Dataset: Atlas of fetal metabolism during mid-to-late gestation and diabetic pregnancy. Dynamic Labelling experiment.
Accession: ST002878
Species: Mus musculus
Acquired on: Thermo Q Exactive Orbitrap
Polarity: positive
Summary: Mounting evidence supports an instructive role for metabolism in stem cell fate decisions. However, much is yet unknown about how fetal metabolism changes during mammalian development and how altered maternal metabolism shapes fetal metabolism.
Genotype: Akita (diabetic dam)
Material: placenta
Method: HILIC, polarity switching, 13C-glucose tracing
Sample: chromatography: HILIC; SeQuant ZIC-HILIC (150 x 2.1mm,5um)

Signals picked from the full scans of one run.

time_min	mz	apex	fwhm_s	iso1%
5.27	214.0981	4.0e4	44	-
5.27	180.1014	3.9e4	24	-
5.27	282.0474	3.3e4	17	-
5.27	171.0892	3.2e4	17	-
5.27	230.1378	3.2e4	27	-
5.27	192.0738	3.1e4	17	-
5.27	183.0429	2.9e4	20	-
5.27	187.0571	2.6e4	20	-
5.27	213.0936	2.5e4	53	-
5.27	155.1062	2.5e4	53	-
5.27	202.0421	2.4e4	13	-
5.27	204.1325	2.4e4	20	-
5.27	313.1743	2.3e4	53	-
5.27	96.0810	2.2e4	13	-
5.27	193.1331	2.2e4	50	-
5.27	122.0962	2.1e4	40	-
5.27	322.1857	2.0e4	17	-
5.27	111.0554	1.9e4	50	-
5.27	126.0216	1.8e4	20	-
5.27	477.1602	1.5e4	13	-
5.27	220.1171	1.4e4	24	-
5.27	115.0947	1.4e4	50	-
5.27	181.0079	1.4e4	17	-
5.27	172.1520	1.1e4	44	-
5.27	180.0781	1.1e4	13	-
5.27	308.0054	1.1e4	13	-
5.27	151.1113	1.1e4	44	-
5.27	144.1379	1.1e4	44	-
5.27	237.1951	9.9e3	47	-
5.27	113.0598	9.8e3	44	-
5.27	149.1168	9.3e3	44	-
5.27	141.0654	9.0e3	44	-
5.27	219.1737	9.0e3	47	-
5.27	283.1640	8.6e3	44	-
5.27	81.0703	8.5e3	47	-
5.27	110.0965	8.2e3	44	-
5.27	97.0650	7.8e3	44	-
5.27	339.3435	7.4e3	40	-
5.27	147.0800	7.1e3	24	-
5.27	252.0241	6.7e3	20	-
5.27	177.0541	6.4e3	34	-
5.27	314.1455	6.3e3	27	-
5.27	296.0504	5.8e3	17	-
5.27	272.0786	5.7e3	13	-
5.27	149.0593	5.6e3	31	-
5.27	72.0449	5.2e3	13	-
5.27	283.1738	4.7e3	30	-
5.27	186.1849	4.6e3	20	-
5.27	135.0800	4.5e3	20	-
5.33	126.0659	4.9e4	17	-
5.33	112.1081	3.4e4	50	-
5.33	112.1090	2.6e4	40	-
5.33	192.1013	2.2e4	24	-
5.33	125.1070	2.1e4	50	-
5.33	203.0521	1.8e4	20	-
5.33	258.1075	1.7e4	14	-
5.33	168.0649	1.5e4	44	-
5.33	99.0555	1.5e4	53	-
5.33	168.0684	1.4e4	47	-
5.33	120.0654	9.9e3	30	-
5.33	132.0652	9.7e3	27	-
5.33	385.2536	9.6e3	13	-
5.33	445.1624	8.9e3	24	-
5.33	145.0490	8.8e3	24	-
5.33	245.0758	8.4e3	13	-
5.33	230.1128	7.9e3	27	-
5.33	209.0549	7.7e3	13	-
5.33	144.9925	7.5e3	31	-
5.33	146.0266	7.3e3	24	-
5.33	183.1010	6.4e3	40	-
5.33	124.1120	5.9e3	24	-
5.33	384.2191	5.8e3	27	-
5.33	119.0850	5.6e3	27	-
5.33	153.0403	5.6e3	17	-
5.33	204.0972	5.1e3	27	-
5.33	197.1532	4.1e3	17	-
5.33	105.0690	3.9e3	24	-
5.38	146.1171	5.3e4	20	-
5.38	260.1959	3.0e4	24	-
5.38	112.0870	1.4e4	50	-
5.38	230.2469	8.0e3	31	-
5.38	274.1384	7.1e3	20	-
5.38	135.1166	5.5e3	34	-
5.44	190.0120	4.5e4	20	-
5.44	123.0804	1.5e4	50	-
5.44	175.0353	8.2e3	13	-
5.44	187.1072	7.5e3	24	-
5.44	211.1685	4.2e3	17	-
5.50	121.0316	8.4e4	20	-
5.50	196.0963	6.4e4	20	10
5.50	290.1586	4.7e4	27	-
5.50	257.0734	3.2e4	17	-
5.50	350.1000	1.8e4	20	-
5.50	261.1198	1.6e4	50	-
5.50	174.0494	1.5e4	13	-
5.50	143.0392	1.0e4	27	-
5.50	279.0998	9.5e3	37	-
5.50	327.0064	7.7e3	37	-
5.50	215.0760	6.7e3	40	-
5.50	135.0298	6.1e3	14	-
5.50	268.1532	6.0e3	14	-
5.50	141.0477	5.0e3	17	-
5.50	112.1054	5.0e3	20	-
5.50	103.0504	4.5e3	14	-
5.55	234.1327	9.5e4	23	11
5.55	203.1384	8.6e4	30	9
5.55	288.2018	8.5e4	27	16
5.55	198.0884	4.2e4	20	-
5.55	121.0646	4.2e4	13	-
5.55	262.0899	3.0e4	17	-
5.55	134.1171	2.9e4	27	-
5.55	91.0545	2.6e4	53	-
5.55	270.1184	2.6e4	20	-
5.55	200.1209	2.1e4	20	-
5.55	137.0594	1.6e4	13	-
5.55	198.1232	1.5e4	24	-
5.55	189.0728	1.4e4	30	-
5.55	109.0648	1.4e4	50	-
5.55	146.1648	1.2e4	47	-
5.55	141.9987	1.2e4	13	-
5.55	244.1106	1.2e4	20	-
5.55	167.0691	1.1e4	17	-
5.55	186.1484	1.1e4	44	-
5.55	116.1064	1.1e4	44	-
5.55	163.0709	1.1e4	17	-
5.55	95.0494	1.0e4	13	-
5.55	185.0527	9.9e3	13	-
5.55	139.1114	7.2e3	44	-
5.55	140.1066	5.8e3	17	-
5.61	240.1082	8.6e4	20	10
5.61	204.0626	3.6e4	13	-
5.61	188.0346	3.3e4	13	-
5.61	149.0262	2.8e4	10	-
5.61	113.1092	1.9e4	47	-
5.61	277.0883	1.7e4	20	-
5.61	155.0811	1.2e4	23	-
5.66	88.0760	9.6e4	53	-
5.66	192.1224	9.4e4	23	9
5.66	161.0915	7.2e4	17	-
5.66	270.9570	5.0e4	13	-
5.66	144.0651	4.7e4	17	-
5.66	246.0940	2.7e4	23	-
5.66	126.0911	2.7e4	26	-
5.66	247.1280	2.7e4	26	-
5.66	170.1170	2.6e4	43	-
5.66	205.1001	2.6e4	37	-
5.66	211.1046	2.0e4	13	-
5.66	212.9989	1.6e4	13	-
5.66	234.9807	1.4e4	10	-
5.66	125.0960	1.1e4	47	-
5.66	107.0856	1.0e4	50	-
5.66	409.9480	8.5e3	13	-
5.66	84.0447	7.1e3	44	-
5.66	335.1950	6.1e3	33	-
5.72	80.9482	9.9e4	17	-
5.72	239.1381	9.7e4	66	-
5.72	147.0218	8.5e4	13	-
5.72	327.1570	8.3e4	13	-
5.72	134.0809	8.0e4	13	-
5.72	169.0351	7.3e4	10	-
5.72	224.1120	6.0e4	20	-
5.72	116.0773	5.6e4	16	-
5.72	82.9453	3.9e4	17	-
5.72	365.2055	3.4e4	53	-
5.72	194.0473	2.7e4	16	-
5.72	190.0494	2.5e4	50	-
5.72	256.8196	2.5e4	13	-
5.72	196.8645	2.2e4	13	-
5.72	258.1325	2.2e4	16	-
5.72	245.1057	2.1e4	20	-
5.72	96.9220	2.1e4	13	-
5.72	163.0531	1.8e4	17	-
5.72	198.8614	1.8e4	13	-
5.72	215.0937	1.8e4	47	-
5.72	98.0966	1.6e4	50	-
5.72	234.1076	1.6e4	13	-
5.72	130.0495	1.3e4	26	-
5.72	173.0805	1.3e4	47	-
5.72	275.1338	1.2e4	13	-
5.72	349.9927	1.1e4	17	-
5.72	258.8166	1.0e4	13	-
5.72	222.1117	9.9e3	23	-
5.72	121.1009	9.2e3	43	-
5.72	94.0654	8.2e3	23	-
5.72	117.1024	7.8e3	47	-
5.72	284.2935	7.2e3	44	-
5.77	71.0690	5.2e4	16	-
5.77	173.0204	3.9e4	13	-
5.77	292.0344	2.3e4	23	-
5.77	219.1332	2.3e4	10	-
5.77	215.1383	2.0e4	27	-
5.77	254.8224	2.0e4	13	-
5.77	98.0602	1.9e4	23	-
5.77	153.0533	1.6e4	33	-
5.77	106.0864	1.6e4	50	-
5.77	156.1016	1.4e4	26	-
5.77	141.0906	1.1e4	47	-
5.77	198.1119	8.2e3	27	-
5.77	100.0395	7.1e3	43	-
5.77	87.0556	6.3e3	50	-
5.77	420.3170	6.1e3	40	-
5.77	226.1065	5.6e3	44	-
5.83	322.0535	7.2e4	16	-
5.83	138.0523	5.0e4	20	-
5.83	269.0386	4.9e4	13	-
5.83	90.0916	4.3e4	56	-
5.83	383.2158	3.3e4	56	-
5.83	291.0204	2.5e4	13	-
5.83	98.9844	2.5e4	16	-
5.83	245.1234	2.3e4	20	-
5.83	107.0704	1.7e4	50	-
5.83	112.0757	1.7e4	47	-
5.88	152.0702	9.0e4	16	-
5.88	276.1431	7.3e4	13	-
5.88	276.1947	5.5e4	56	-
5.88	127.0500	4.0e4	16	-
5.88	128.0703	3.9e4	13	-
5.88	261.1434	3.8e4	13	-
5.88	104.1071	2.3e4	53	-
5.88	142.0859	1.8e4	50	-
5.94	172.1327	7.8e4	39	-
5.94	385.1270	6.5e4	9	-
5.94	138.0546	4.3e4	26	-
6.09	136.0213	8.7e4	44	-
6.20	85.0287	5.4e4	19	-
6.26	85.0279	7.3e4	25	-
6.45	88.0760	1.0e5	62	-
6.45	90.0916	5.6e4	388	-
6.45	187.1071	4.2e4	10	-
6.45	365.2057	3.8e4	35	-
6.45	131.0813	3.7e4	13	-
6.50	420.0131	9.6e4	13	-
6.50	112.0871	4.8e4	23	-
6.50	383.2159	3.6e4	35	-
6.50	241.1537	2.5e4	32	-
6.50	204.0974	2.4e4	13	-
6.50	400.2427	2.0e4	29	-
6.50	367.1632	1.9e4	10	-
6.50	82.0524	1.5e4	13	-
6.50	199.1688	1.4e4	29	-
6.50	124.0869	1.1e4	16	-
6.56	309.1279	6.3e4	16	-
6.56	192.0497	5.0e4	16	-
6.56	111.0684	4.8e4	13	-
6.56	111.0553	4.3e4	22	-
6.56	666.1292	4.1e4	13	-
6.56	118.0906	3.4e4	10	-
6.56	138.0546	2.3e4	29	-
6.56	146.0807	2.0e4	16	-
6.56	139.0499	1.8e4	19	-
6.56	166.0859	1.6e4	26	-
6.56	112.1088	1.5e4	13	-
6.56	170.1170	1.2e4	26	-
6.56	113.1089	1.0e4	13	-
6.62	233.0625	8.5e4	13	-
6.62	206.0476	7.1e4	10	-
6.62	222.0964	2.6e4	16	-
6.62	246.1803	2.6e4	16	-
6.62	163.1324	2.3e4	29	-
6.62	261.1200	2.1e4	16	-
6.62	384.1483	2.1e4	22	-
6.62	232.0420	1.9e4	13	-
6.62	174.0392	1.8e4	16	-
6.62	162.0758	1.7e4	26	-
6.62	380.1169	1.2e4	13	-
6.62	117.0658	1.2e4	19	-
6.62	214.0316	1.2e4	13	-
6.62	153.0907	9.4e3	16	-
6.62	252.0472	9.3e3	22	-
6.62	219.1737	8.6e3	26	-
6.62	283.1641	7.5e3	22	-
6.62	167.1062	7.5e3	26	-
6.62	83.0859	7.2e3	26	-
6.67	426.0459	1.0e5	13	-
6.67	84.0446	9.5e4	13	-
6.67	193.0942	5.3e4	32	-
6.67	172.1328	3.8e4	41	-
6.67	260.0731	3.7e4	19	-
6.67	112.1080	2.6e4	26	-
6.67	422.1042	2.3e4	16	-
6.67	188.1276	1.7e4	25	-
6.67	355.0726	1.5e4	19	-
6.67	212.1095	1.3e4	19	-
6.67	112.1173	1.3e4	22	-
6.67	186.0757	1.1e4	25	-
6.67	173.1168	1.0e4	13	-
6.67	139.1226	9.7e3	26	-
6.67	139.1115	8.6e3	13	-
6.72	128.9534	8.6e4	16	-
6.72	223.0805	3.9e4	19	-
6.72	174.1120	2.9e4	19	-
6.72	97.0274	2.7e4	13	-
6.72	112.1153	2.7e4	25	-
6.72	279.0466	2.5e4	13	-
6.72	405.1978	2.3e4	25	-
6.72	146.1648	2.1e4	32	-
6.72	199.1799	1.5e4	29	-
6.72	260.1708	1.4e4	13	-
6.72	172.1521	1.3e4	32	-
6.72	187.0597	1.1e4	13	-
6.72	127.0752	1.0e4	26	-
6.72	257.1481	9.0e3	19	-
6.78	177.0241	7.4e4	12	-
6.78	249.0531	5.1e4	12	-
6.78	116.0342	5.0e4	12	-
6.78	236.0720	3.6e4	35	-
6.78	118.0890	3.2e4	22	-
6.78	169.0497	1.9e4	16	-
6.78	345.0760	1.8e4	19	-
6.78	144.9927	1.8e4	26	-
6.78	88.0396	1.8e4	16	-
6.78	80.0499	1.5e4	25	-
6.78	89.0598	1.3e4	29	-
6.78	97.0650	1.1e4	22	-
6.78	125.0959	9.9e3	19	-
6.78	220.0809	9.4e3	25	-
6.83	73.7898	1.0e5	16	-
6.83	542.0659	9.3e4	16	-
6.83	185.0317	8.9e4	16	-
6.83	114.0549	7.3e4	18	-
6.83	261.1435	7.2e4	13	-
6.83	131.0466	6.7e4	16	-
6.83	524.0555	5.4e4	16	-
6.83	708.0765	4.9e4	22	-
6.83	428.0355	4.9e4	16	-
6.83	104.1070	4.8e4	16	-
6.83	112.0393	3.2e4	16	-
6.83	345.1252	2.9e4	16	-
6.83	358.1627	2.5e4	13	-
6.83	229.1289	2.0e4	15	-
6.83	106.0864	1.4e4	32	-
6.83	123.0439	1.3e4	19	-
6.83	74.0969	1.2e4	32	-
6.83	102.1280	7.4e3	26	-
6.83	290.2680	6.8e3	19	-
6.88	370.0700	9.9e4	18	-
6.88	247.1392	7.8e4	15	-
6.88	270.0631	7.8e4	12	-
6.88	310.0553	7.6e4	12	-
6.88	272.0752	6.0e4	24	-
6.88	174.0868	5.9e4	16	-
6.88	121.0282	4.6e4	12	-
6.88	197.0438	4.0e4	12	-
6.88	215.0544	3.7e4	12	-
6.88	135.1012	3.0e4	35	-
6.88	252.1433	2.4e4	15	-
6.88	168.0684	2.3e4	29	-
6.88	219.1333	2.0e4	12	-
6.88	125.1073	1.8e4	32	-
6.88	164.0913	1.5e4	13	-
6.88	151.0961	1.4e4	19	-
6.88	151.0386	1.3e4	15	-
6.88	72.0812	1.1e4	32	-
6.88	111.0441	9.9e3	26	-
6.93	401.2128	4.4e4	12	-
6.93	158.1171	4.1e4	18	-
6.93	109.1013	4.0e4	38	-
6.93	118.0905	3.4e4	12	-
6.93	193.1331	1.9e4	32	-
6.93	99.0555	1.4e4	32	-
7.03	473.1177	9.0e4	21	-
7.03	469.1962	8.1e4	21	-
7.03	98.9822	8.0e4	24	-
7.03	86.0953	7.3e4	12	-
7.03	491.1774	6.6e4	18	-
7.03	85.0480	6.3e4	15	-
7.03	468.1393	4.7e4	21	-
7.03	231.1443	3.6e4	12	-
7.08	449.1253	7.5e4	12	-
7.08	71.0725	6.4e4	18	-
7.08	279.0921	4.1e4	34	-
7.13	940.9838	6.6e4	21	-
7.18	87.0790	8.5e4	15	-
7.18	154.0582	8.3e4	15	-
7.18	72.0556	7.4e4	15	-
7.18	627.1720	7.0e4	15	-
7.18	471.1027	6.5e4	18	-
7.18	249.1071	5.3e4	24	-
7.18	98.9844	3.6e4	21	-
7.18	298.0516	3.2e4	31	-
7.28	441.1818	9.4e4	15	-
7.28	330.1378	9.2e4	34	-
7.28	463.1634	6.4e4	18	-
7.28	83.0608	6.4e4	46	-
7.28	295.1014	6.3e4	37	-
7.33	217.1290	8.6e4	16	-
7.33	435.1417	7.1e4	9	-
7.33	245.1122	4.4e4	22	-
7.33	177.1229	4.2e4	19	-
7.33	203.0477	4.1e4	16	-
7.33	288.1043	3.9e4	12	-
7.33	127.0864	3.4e4	9	-
7.33	351.0671	3.3e4	12	-
7.39	176.0547	8.8e4	9	-
7.39	260.0261	7.5e4	22	-
7.39	158.0445	7.5e4	9	-
7.39	170.0419	6.7e4	12	-
7.39	150.0643	5.4e4	12	-
7.39	246.1802	4.5e4	12	-
7.39	467.1348	4.2e4	19	-
